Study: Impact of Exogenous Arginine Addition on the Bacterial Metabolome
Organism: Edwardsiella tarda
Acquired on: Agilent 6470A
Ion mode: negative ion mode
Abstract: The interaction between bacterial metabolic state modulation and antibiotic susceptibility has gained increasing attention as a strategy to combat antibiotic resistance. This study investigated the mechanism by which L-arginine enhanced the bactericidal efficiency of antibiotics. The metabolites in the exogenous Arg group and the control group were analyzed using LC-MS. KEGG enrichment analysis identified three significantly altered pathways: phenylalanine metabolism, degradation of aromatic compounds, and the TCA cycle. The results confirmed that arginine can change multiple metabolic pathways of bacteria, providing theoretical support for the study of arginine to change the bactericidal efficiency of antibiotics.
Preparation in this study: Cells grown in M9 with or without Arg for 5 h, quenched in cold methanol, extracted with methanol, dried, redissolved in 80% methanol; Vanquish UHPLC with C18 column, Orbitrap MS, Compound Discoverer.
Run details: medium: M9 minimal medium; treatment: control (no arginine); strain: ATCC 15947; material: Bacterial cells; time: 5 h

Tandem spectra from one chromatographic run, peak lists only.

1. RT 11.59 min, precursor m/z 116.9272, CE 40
[99.9246,20] / [100.9246,5] / [116.9277,100]

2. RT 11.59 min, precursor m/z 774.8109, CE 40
[118.9657,5] / [146.9601,46] / [174.9552,100] / [223.0211,5] / [223.0425,7] / [304.9136,64] / [343.1974,3] / [434.8715,53] / [502.8605,24]

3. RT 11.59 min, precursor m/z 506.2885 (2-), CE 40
[78.9577,30] / [146.9596,15] / [152.9947,64] / [174.9551,36] / [218.0005,42] / [253.2170,27] / [254.2207,15] / [255.2326,47] / [267.2324,100] / [268.2375,26] / [304.9127,14] / [308.9066,12] / [438.8618,16] / [506.2857,44]

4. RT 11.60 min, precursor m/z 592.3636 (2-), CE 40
[146.9599,13] / [152.9947,46] / [168.1018,10] / [174.9549,32] / [186.1121,7] / [217.7873,9] / [255.2334,14] / [267.2317,4] / [279.2324,100] / [280.2363,11] / [304.9130,11] / [320.8851,5] / [415.2236,9] / [592.3660,24]

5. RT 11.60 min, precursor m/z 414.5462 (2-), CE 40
[78.9579,52] / [120.9603,15] / [146.9603,9] / [148.9559,38] / [174.9549,15] / [218.1517,31] / [222.9240,10] / [250.9191,19] / [278.9142,100] / [303.4545,4] / [335.1585,3] / [346.8998,7] / [689.5169,3] / [750.1505,4]

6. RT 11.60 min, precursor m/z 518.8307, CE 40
[78.9578,98] / [110.9839,21] / [146.9601,60] / [152.9945,34] / [164.9259,19] / [167.0102,41] / [174.9552,88] / [253.2175,55] / [267.2329,100] / [268.9747,13] / [282.2519,21] / [304.9141,62] / [387.1592,33] / [450.2645,50]

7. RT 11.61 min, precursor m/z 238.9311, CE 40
[74.9894,6] / [91.0207,6] / [102.9557,23] / [223.0022,5] / [223.0277,100]

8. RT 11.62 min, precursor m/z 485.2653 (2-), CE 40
[70.8689,8] / [78.9578,28] / [115.9198,13] / [152.9952,56] / [159.1330,9] / [174.9556,14] / [218.3385,31] / [218.3805,11] / [224.8510,11] / [227.2012,100] / [253.2169,87] / [327.8530,9] / [485.2688,16] / [589.3231,10]

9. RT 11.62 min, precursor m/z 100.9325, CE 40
[83.9294,1] / [85.9994,3] / [100.9321,100]

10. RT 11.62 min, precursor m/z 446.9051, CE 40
[118.9650,4] / [146.9600,44] / [174.9551,100] / [218.7764,7] / [242.9430,41] / [310.9304,5]

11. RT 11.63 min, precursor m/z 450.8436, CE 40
[78.9578,23] / [110.9839,4] / [140.0102,3] / [146.9601,14] / [152.9950,11] / [167.0103,5] / [174.9551,15] / [196.0376,6] / [253.2170,100] / [254.2202,10] / [281.2483,11] / [282.2516,45] / [283.2559,3] / [304.9133,15]

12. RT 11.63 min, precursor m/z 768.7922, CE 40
[118.9648,4] / [146.9600,40] / [174.9551,100] / [304.9134,52] / [434.8694,22] / [564.8312,35] / [694.5872,3]

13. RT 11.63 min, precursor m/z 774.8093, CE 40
[78.9578,5] / [146.9599,42] / [174.9550,100] / [218.2651,35] / [304.9136,57] / [434.8711,48] / [502.8594,18] / [612.1578,5]

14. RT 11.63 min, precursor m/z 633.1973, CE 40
[78.9576,8] / [118.9649,6] / [146.9600,52] / [164.9250,6] / [167.0106,7] / [174.9551,100] / [227.2008,5] / [304.9135,53] / [387.1650,3] / [434.8712,40] / [519.2009,9] / [564.8267,9] / [587.1959,3]

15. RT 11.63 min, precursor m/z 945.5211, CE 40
[78.9578,62] / [96.9684,3] / [146.9597,4] / [152.9947,100] / [174.9549,9] / [227.2009,58] / [304.9146,4] / [520.2670,27] / [563.3104,3] / [945.5211,25]

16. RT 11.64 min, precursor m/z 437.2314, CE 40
[78.9577,46] / [110.9841,14] / [146.9600,39] / [152.9946,43] / [164.9261,25] / [167.0105,14] / [174.9551,54] / [232.9144,14] / [267.2325,43] / [268.2358,48] / [269.2110,34] / [269.2415,100] / [304.9148,15] / [306.9165,28]

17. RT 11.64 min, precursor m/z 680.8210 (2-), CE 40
[120.9604,11] / [146.9600,19] / [148.9554,34] / [152.9948,10] / [164.9256,10] / [174.9553,39] / [250.9193,22] / [267.2305,6] / [278.9144,100] / [304.9137,13] / [408.8709,40] / [476.8598,70] / [544.8474,18] / [1173.9258,7]

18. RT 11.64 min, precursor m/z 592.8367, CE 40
[78.9577,25] / [110.9842,4] / [146.9597,18] / [152.9948,51] / [168.1023,6] / [174.9552,28] / [186.1130,8] / [217.9385,27] / [242.9438,5] / [255.2336,9] / [279.2327,100] / [280.2354,14] / [304.9135,18] / [415.2267,10]

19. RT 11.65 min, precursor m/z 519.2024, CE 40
[78.9578,96] / [110.9837,28] / [136.9312,21] / [146.9600,64] / [152.9943,40] / [164.9260,26] / [167.0104,35] / [174.9552,93] / [218.1331,16] / [267.2327,100] / [268.9744,10] / [304.9133,74] / [387.1625,37] / [519.2043,89]

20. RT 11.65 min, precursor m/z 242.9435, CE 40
[118.9650,18] / [146.9601,74] / [160.9753,3] / [174.9552,100]

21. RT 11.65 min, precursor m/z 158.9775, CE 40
[70.9976,7] / [86.9925,14] / [99.9245,6] / [102.9874,37] / [114.9874,7] / [115.9195,3] / [130.9825,100] / [131.9832,4] / [158.9775,5]

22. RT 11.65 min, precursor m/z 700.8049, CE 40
[118.9648,6] / [146.9599,52] / [174.9551,100] / [267.2322,3] / [304.9133,55] / [434.8713,33] / [564.8293,26]

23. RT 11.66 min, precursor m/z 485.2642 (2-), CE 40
[71.4544,7] / [78.9578,24] / [152.9948,52] / [174.9544,8] / [220.5744,36] / [227.2014,96] / [253.2168,100] / [426.3242,7] / [485.2663,32] / [491.6895,8] / [627.4722,8] / [717.3262,15] / [719.0953,8] / [944.9607,10]

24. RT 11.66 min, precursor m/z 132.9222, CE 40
[100.9323,6] / [115.9195,100] / [116.9194,9] / [117.9171,5] / [132.9221,9]

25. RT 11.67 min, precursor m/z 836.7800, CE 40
[78.9071,5] / [118.9648,6] / [146.9599,49] / [174.9549,100] / [224.8649,6] / [304.9133,73] / [391.3260,6] / [412.9348,5] / [434.8716,22] / [564.8284,51] / [632.8212,13]

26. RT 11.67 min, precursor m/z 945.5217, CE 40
[78.9578,63] / [96.9683,6] / [146.9599,4] / [152.9946,100] / [174.9553,9] / [221.0336,6] / [227.2011,50] / [304.9139,3] / [381.2022,3] / [520.2668,29] / [563.3115,4] / [945.5237,23]

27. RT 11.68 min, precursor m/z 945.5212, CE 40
[78.9577,65] / [96.9684,7] / [146.9607,3] / [152.9947,100] / [174.9551,7] / [227.2009,56] / [381.2068,3] / [520.2679,33] / [563.3123,3] / [945.5181,28]

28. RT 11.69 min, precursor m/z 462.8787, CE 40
[78.9578,20] / [102.9476,8] / [146.9375,10] / [146.9600,9] / [152.9946,6] / [167.0111,7] / [174.9555,24] / [190.9278,12] / [227.2011,37] / [242.9428,6] / [267.2321,38] / [279.2324,8] / [295.2635,100] / [395.2224,20]

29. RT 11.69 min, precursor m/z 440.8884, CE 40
[118.9649,10] / [146.9600,70] / [174.9551,100] / [218.2138,4] / [304.9136,90]

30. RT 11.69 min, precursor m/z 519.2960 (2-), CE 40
[78.9578,78] / [110.9841,24] / [136.9307,9] / [146.9600,57] / [152.9946,32] / [164.9262,15] / [167.0104,51] / [174.9551,100] / [218.6516,22] / [267.2327,90] / [268.9739,9] / [304.9134,79] / [387.1607,40] / [519.2937,12]

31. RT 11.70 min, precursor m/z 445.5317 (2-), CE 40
[78.9579,30] / [110.9745,24] / [134.0459,14] / [146.9598,55] / [150.9532,35] / [174.9549,95] / [178.9478,46] / [217.7346,58] / [217.7615,54] / [240.9341,19] / [242.9435,13] / [308.9072,100] / [371.5233,13] / [401.5245,47]

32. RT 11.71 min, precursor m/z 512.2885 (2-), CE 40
[78.9577,16] / [146.9603,3] / [152.9945,32] / [174.9556,5] / [178.9482,3] / [221.3579,5] / [253.2172,4] / [267.2326,100] / [268.2360,8] / [308.9053,5] / [387.1756,3] / [512.2878,34] / [603.3445,6] / [757.3459,11]

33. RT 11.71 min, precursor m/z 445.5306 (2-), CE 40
[78.9577,31] / [110.9745,23] / [134.0458,20] / [146.9597,56] / [150.9531,38] / [161.7941,10] / [174.9551,100] / [178.9483,58] / [223.7723,20] / [240.9320,12] / [264.2071,9] / [308.9063,96] / [401.5239,38] / [601.9080,9]

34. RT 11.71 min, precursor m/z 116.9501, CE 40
[99.9245,100] / [100.9246,23] / [116.9481,9]

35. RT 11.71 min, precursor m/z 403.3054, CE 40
[78.9578,100] / [96.9685,6] / [115.9196,4] / [130.9428,4] / [134.0460,31] / [152.9945,11] / [158.9243,10] / [174.9556,4] / [211.0009,4] / [267.2327,49] / [272.9576,3] / [315.0228,3]

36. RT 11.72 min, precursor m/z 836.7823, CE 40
[118.9653,5] / [130.9642,5] / [146.9602,47] / [174.9553,100] / [220.0810,21] / [304.9139,65] / [308.9345,5] / [434.8723,20] / [450.7358,6] / [564.8295,38] / [632.8181,11]

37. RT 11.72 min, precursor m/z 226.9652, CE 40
[70.9976,10] / [86.9923,10] / [102.9875,15] / [114.9872,18] / [130.9823,88] / [131.9838,5] / [158.9775,100] / [159.9789,5] / [217.8994,12] / [217.9266,11]

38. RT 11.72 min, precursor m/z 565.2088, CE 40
[78.9578,23] / [110.9840,6] / [118.9650,6] / [136.9308,6] / [146.9600,55] / [164.9261,12] / [167.0102,18] / [174.9551,100] / [267.2325,4] / [268.9740,15] / [304.9136,65] / [387.1611,11] / [434.8712,25] / [519.2033,27]

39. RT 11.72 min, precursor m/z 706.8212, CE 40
[146.9600,51] / [174.9550,100] / [218.8096,13] / [218.8365,6] / [304.9135,53] / [434.8716,64] / [502.8570,12]

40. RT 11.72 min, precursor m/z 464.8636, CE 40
[78.9577,11] / [140.0104,4] / [196.0371,6] / [267.2328,100] / [268.2361,9] / [296.2670,4]

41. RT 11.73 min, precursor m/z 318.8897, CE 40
[100.9523,10] / [115.9192,7] / [118.8976,10] / [118.9649,11] / [138.9058,7] / [144.9426,11] / [146.9599,65] / [174.9550,100] / [211.0214,6] / [278.9850,6]

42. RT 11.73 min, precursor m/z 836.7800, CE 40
[146.9601,51] / [174.9551,100] / [224.8552,10] / [225.8792,8] / [301.8896,7] / [304.9130,59] / [434.8712,20] / [443.5170,7] / [534.3592,7] / [564.8309,44] / [583.3547,7] / [632.8139,7] / [730.4708,7] / [798.8025,7]

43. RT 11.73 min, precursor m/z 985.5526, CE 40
[78.9578,70] / [96.9683,7] / [146.9598,5] / [152.9947,100] / [174.9554,8] / [219.0516,10] / [219.0784,12] / [227.2011,29] / [245.2743,3] / [253.2189,3] / [267.2330,23] / [520.2659,21] / [560.2965,13] / [985.5560,32]

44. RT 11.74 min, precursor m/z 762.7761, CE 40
[78.9575,10] / [112.1324,6] / [146.9598,35] / [174.9549,100] / [304.9145,40] / [434.8746,26] / [558.0691,8] / [564.8301,23] / [620.6006,8]

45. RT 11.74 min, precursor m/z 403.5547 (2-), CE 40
[78.9578,100] / [96.9683,8] / [134.0460,37] / [152.9947,9] / [158.9242,10] / [218.2960,9] / [218.3230,6] / [267.2327,61] / [272.9574,4] / [336.0283,6] / [339.0772,6] / [382.5508,6] / [403.5558,12] / [728.1489,8]

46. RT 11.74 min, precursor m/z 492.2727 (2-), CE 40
[78.9577,21] / [152.9947,37] / [164.9260,15] / [174.9550,12] / [196.0355,6] / [220.3051,11] / [227.2009,55] / [267.2326,100] / [288.9360,10] / [294.8817,8] / [295.2637,31] / [424.2470,12] / [424.8399,7] / [492.2695,83]

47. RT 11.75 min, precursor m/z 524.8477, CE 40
[78.9578,23] / [146.9601,11] / [152.9946,35] / [153.9981,5] / [174.9550,20] / [227.0310,4] / [295.2636,37] / [296.2673,100] / [297.2696,5] / [304.9136,5] / [320.8854,6]

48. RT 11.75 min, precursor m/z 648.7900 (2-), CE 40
[146.9600,51] / [152.9946,75] / [164.9261,12] / [167.0104,15] / [171.0054,30] / [174.9550,100] / [217.6053,15] / [217.6432,7] / [267.2333,17] / [296.9684,8] / [304.9127,48] / [397.1890,26] / [421.2361,10] / [434.8706,47]

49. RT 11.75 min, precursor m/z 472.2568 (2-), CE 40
[78.9578,11] / [152.9947,31] / [227.2010,100] / [228.2031,7] / [472.2555,17] / [563.3106,4] / [717.3148,13]

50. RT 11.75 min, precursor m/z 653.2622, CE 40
[78.9578,74] / [136.9308,35] / [146.9601,25] / [164.9262,29] / [174.9548,52] / [180.9216,61] / [236.9476,15] / [254.9578,15] / [282.9891,9] / [304.9145,30] / [310.9839,21] / [328.9952,100] / [607.2593,22] / [635.4667,9]

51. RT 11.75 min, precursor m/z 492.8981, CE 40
[78.9578,37] / [136.9313,9] / [146.9599,11] / [152.9949,45] / [164.9263,36] / [174.9550,26] / [196.0383,7] / [227.2013,57] / [267.2328,100] / [268.2349,12] / [288.9361,20] / [294.8854,21] / [295.2641,34] / [424.2491,7]

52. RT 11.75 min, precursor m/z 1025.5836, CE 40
[78.9578,75] / [96.9683,8] / [146.9597,3] / [152.9947,100] / [174.9553,5] / [218.1117,17] / [267.2328,56] / [421.2350,3] / [560.2997,34] / [603.3458,3] / [1025.5846,29]

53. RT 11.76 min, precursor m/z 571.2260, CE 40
[118.9653,5] / [146.9600,55] / [174.9552,100] / [267.2329,7] / [304.9136,62] / [434.8713,58]

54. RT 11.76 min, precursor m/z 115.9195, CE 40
[99.9245,32] / [100.9247,2] / [115.9196,100]

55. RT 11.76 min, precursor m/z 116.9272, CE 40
[99.9245,17] / [100.9246,3] / [116.9276,100]

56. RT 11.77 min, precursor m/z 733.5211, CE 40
[78.9579,12] / [146.9603,18] / [174.9547,31] / [205.1586,12] / [219.9432,54] / [288.9201,14] / [304.9154,12] / [344.9446,10] / [436.9870,17] / [569.8361,10] / [733.5195,100]

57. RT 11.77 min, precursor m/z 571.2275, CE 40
[118.9649,5] / [146.9601,54] / [174.9552,100] / [217.8064,4] / [267.2327,7] / [304.9136,56] / [434.8713,48]

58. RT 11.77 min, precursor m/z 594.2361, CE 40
[78.9578,100] / [146.9602,28] / [152.9946,46] / [164.9261,36] / [174.9553,43] / [196.0375,28] / [217.7579,20] / [217.7974,33] / [279.2336,30] / [298.0008,46] / [304.9146,24] / [387.1625,26] / [390.8626,32] / [548.2306,63]

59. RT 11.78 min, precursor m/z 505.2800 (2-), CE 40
[78.9578,50] / [146.9600,39] / [152.9944,49] / [164.9255,27] / [167.0111,24] / [174.9551,93] / [223.0387,17] / [253.2166,83] / [267.2322,100] / [269.2403,19] / [304.9146,33] / [306.9147,24] / [436.8740,39] / [505.2813,38]

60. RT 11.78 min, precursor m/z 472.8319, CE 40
[78.9577,17] / [152.9947,33] / [220.0009,5] / [227.2010,100] / [228.2045,10]

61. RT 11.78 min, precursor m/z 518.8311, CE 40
[78.9578,46] / [110.9842,10] / [118.9655,7] / [136.9312,7] / [146.9599,66] / [152.9951,13] / [164.9267,9] / [167.0103,26] / [174.9550,100] / [253.2169,27] / [267.2324,31] / [304.9136,89] / [387.1630,14] / [450.2663,13]

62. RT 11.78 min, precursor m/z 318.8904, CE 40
[100.9524,12] / [115.9194,7] / [118.8985,11] / [118.9651,15] / [136.8930,7] / [144.9424,6] / [146.9597,58] / [174.9550,100] / [182.8959,6] / [190.8511,6] / [223.0225,10] / [223.0471,12] / [238.8719,8] / [307.1081,5]

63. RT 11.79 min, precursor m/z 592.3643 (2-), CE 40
[146.9596,24] / [152.9947,69] / [174.9550,56] / [218.3368,25] / [242.9433,8] / [279.2322,100] / [280.2353,12] / [295.2628,29] / [296.2672,63] / [304.9141,18] / [320.8852,15] / [524.3071,72] / [547.2396,9] / [592.3672,6]

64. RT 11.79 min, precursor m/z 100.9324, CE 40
[54.0356,1] / [85.9996,4] / [100.9324,100]

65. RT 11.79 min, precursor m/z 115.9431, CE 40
[99.9245,100] / [100.9246,4]

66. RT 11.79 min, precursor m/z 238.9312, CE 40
[74.9897,8] / [91.0209,8] / [102.9555,21] / [149.0096,4] / [192.8295,4] / [192.8486,5] / [192.9175,4] / [223.0277,100] / [224.0292,4]

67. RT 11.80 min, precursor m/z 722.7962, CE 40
[78.9576,22] / [141.1543,7] / [146.9595,60] / [164.9266,9] / [174.9554,100] / [180.9222,11] / [298.8148,9] / [304.9116,77] / [319.8482,8] / [361.1974,9] / [434.8709,19]

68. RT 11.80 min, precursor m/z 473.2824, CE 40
[78.9578,34] / [102.9474,13] / [146.9373,8] / [152.9947,42] / [174.9552,7] / [190.9275,10] / [200.8802,15] / [205.1589,13] / [224.8482,6] / [227.2010,100] / [227.2253,8] / [228.2043,53] / [457.2516,12] / [473.2813,70]

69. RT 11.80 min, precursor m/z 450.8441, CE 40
[78.9578,20] / [110.9842,4] / [118.9653,5] / [146.9600,41] / [152.9946,7] / [174.9552,51] / [196.0375,5] / [253.1862,3] / [253.2170,100] / [254.2200,11] / [281.2501,7] / [282.2511,25] / [283.2264,3] / [304.9135,44]

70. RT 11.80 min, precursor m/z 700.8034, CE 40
[78.9578,6] / [118.9649,6] / [146.9601,61] / [174.9552,100] / [219.0224,20] / [304.9139,51] / [434.8705,30] / [564.8312,24]

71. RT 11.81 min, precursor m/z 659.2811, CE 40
[78.9578,20] / [113.1202,6] / [146.9599,16] / [152.9947,17] / [174.9546,30] / [253.2168,100] / [253.2450,9] / [255.2327,39] / [295.2634,58] / [304.9149,10] / [308.9062,9] / [523.3022,38] / [608.2086,6] / [620.3760,6]

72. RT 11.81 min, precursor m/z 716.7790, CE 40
[78.9578,10] / [146.9601,50] / [152.9949,16] / [174.9551,100] / [224.8512,9] / [253.2179,7] / [304.9124,38] / [434.8692,46] / [649.1644,13]

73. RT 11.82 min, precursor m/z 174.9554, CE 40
[118.9650,34] / [146.9603,100] / [160.9756,3] / [174.9552,14]

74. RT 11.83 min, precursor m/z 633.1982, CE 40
[78.9578,8] / [118.9653,5] / [146.9599,55] / [164.9265,4] / [167.0107,5] / [174.9550,100] / [296.9710,3] / [304.9136,53] / [387.1622,4] / [434.8715,40] / [496.8692,4] / [519.2029,10] / [564.8276,9]

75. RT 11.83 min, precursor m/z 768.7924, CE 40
[78.9576,5] / [143.0891,4] / [146.9597,47] / [152.9951,5] / [174.9550,100] / [217.7840,19] / [217.8108,39] / [304.9135,56] / [350.7611,5] / [434.8713,23] / [467.0020,4] / [564.8325,26] / [686.3512,5] / [727.0868,4]

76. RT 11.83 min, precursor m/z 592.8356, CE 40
[78.9578,80] / [146.9599,29] / [152.9945,68] / [164.9257,28] / [167.0103,26] / [174.9550,47] / [268.9750,30] / [279.2325,100] / [280.2361,18] / [295.2643,22] / [296.2674,49] / [415.1952,22] / [524.3073,50] / [547.2361,48]

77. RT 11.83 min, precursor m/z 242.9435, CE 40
[118.9650,16] / [146.9601,70] / [174.9552,100]

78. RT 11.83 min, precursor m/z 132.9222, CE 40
[100.9324,7] / [115.9195,100] / [116.9195,9] / [117.9172,5] / [132.9222,11]

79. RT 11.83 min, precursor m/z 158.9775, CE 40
[70.9976,8] / [86.9925,16] / [99.9245,8] / [102.9874,40] / [114.9874,8] / [115.9194,3] / [130.9825,100] / [131.9833,4] / [158.9772,7]

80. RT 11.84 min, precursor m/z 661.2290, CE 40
[78.9577,80] / [110.9840,22] / [146.9601,63] / [164.9262,59] / [167.0101,58] / [174.9549,89] / [194.9360,21] / [268.9749,21] / [296.9684,32] / [304.9140,26] / [415.1937,36] / [425.2231,28] / [547.2351,100] / [615.2258,29]

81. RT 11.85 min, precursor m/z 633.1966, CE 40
[78.9576,9] / [118.9652,5] / [146.9601,56] / [164.9268,6] / [167.0115,7] / [174.9551,100] / [217.7762,25] / [227.2013,4] / [304.9135,57] / [434.8716,41] / [496.8650,4] / [519.2051,9] / [564.8301,10] / [587.1956,4]

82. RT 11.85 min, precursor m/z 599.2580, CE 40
[78.9577,27] / [112.9841,8] / [146.9592,6] / [152.9947,30] / [174.9550,13] / [185.0213,5] / [217.9531,44] / [217.9791,10] / [241.0112,10] / [267.2332,6] / [283.2631,24] / [295.2638,100] / [463.2817,50] / [531.2665,27]

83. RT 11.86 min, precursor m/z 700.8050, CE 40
[78.9579,9] / [118.9658,4] / [146.9602,46] / [174.9552,100] / [221.2151,3] / [242.1454,3] / [304.9134,40] / [397.1888,3] / [434.8712,32] / [496.8688,3] / [564.8306,29] / [695.7556,4]

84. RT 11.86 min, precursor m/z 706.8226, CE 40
[78.9578,4] / [112.0090,4] / [146.9600,53] / [164.9265,4] / [174.9552,100] / [304.9131,51] / [408.1006,5] / [419.4840,5] / [434.8721,68] / [502.8623,10]

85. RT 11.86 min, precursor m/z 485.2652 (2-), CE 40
[78.9577,32] / [146.9603,14] / [152.9951,61] / [227.2008,100] / [253.2176,99] / [280.9121,16] / [303.4422,25] / [313.3002,14] / [386.7722,15] / [485.2680,21] / [694.5317,14] / [694.6626,15] / [717.3193,15] / [928.0556,14]

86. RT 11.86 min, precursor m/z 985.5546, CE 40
[78.9578,75] / [96.9684,8] / [146.9595,4] / [152.9947,100] / [174.9548,8] / [218.0201,4] / [224.8544,4] / [227.2009,23] / [253.2156,4] / [267.2325,21] / [428.1241,3] / [520.2650,16] / [560.3008,15] / [985.5584,25]

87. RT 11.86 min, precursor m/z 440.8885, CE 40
[118.9651,7] / [146.9601,66] / [174.9552,100] / [304.9138,97]

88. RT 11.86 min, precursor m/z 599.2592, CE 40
[78.9578,21] / [112.9844,7] / [152.9949,21] / [167.0112,6] / [174.9546,11] / [217.7798,6] / [217.8055,33] / [241.0122,6] / [279.2332,8] / [283.2635,17] / [295.2638,100] / [296.2678,5] / [463.2826,44] / [531.2672,18]

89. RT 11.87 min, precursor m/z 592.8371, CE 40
[78.9577,83] / [110.9839,24] / [136.9312,18] / [152.9946,36] / [164.9260,50] / [167.0104,54] / [174.9550,32] / [268.9742,66] / [279.2326,58] / [295.2633,19] / [296.2671,22] / [415.1911,44] / [524.3079,23] / [547.2347,100]

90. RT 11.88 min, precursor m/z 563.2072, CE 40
[78.9578,100] / [110.9840,16] / [136.9085,8] / [152.9946,29] / [166.9218,11] / [167.0104,25] / [208.9298,8] / [218.7637,10] / [218.7906,11] / [295.2642,12] / [426.8427,8] / [461.1757,9] / [519.2177,39] / [563.2082,51]

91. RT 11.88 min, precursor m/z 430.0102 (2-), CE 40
[78.9577,100] / [130.9822,5] / [136.9311,10] / [146.9597,12] / [164.9259,31] / [174.9545,18] / [178.5237,5] / [218.3444,53] / [294.8842,24] / [304.9128,11] / [440.5311,5] / [500.7761,5] / [670.7196,7] / [781.0610,6]
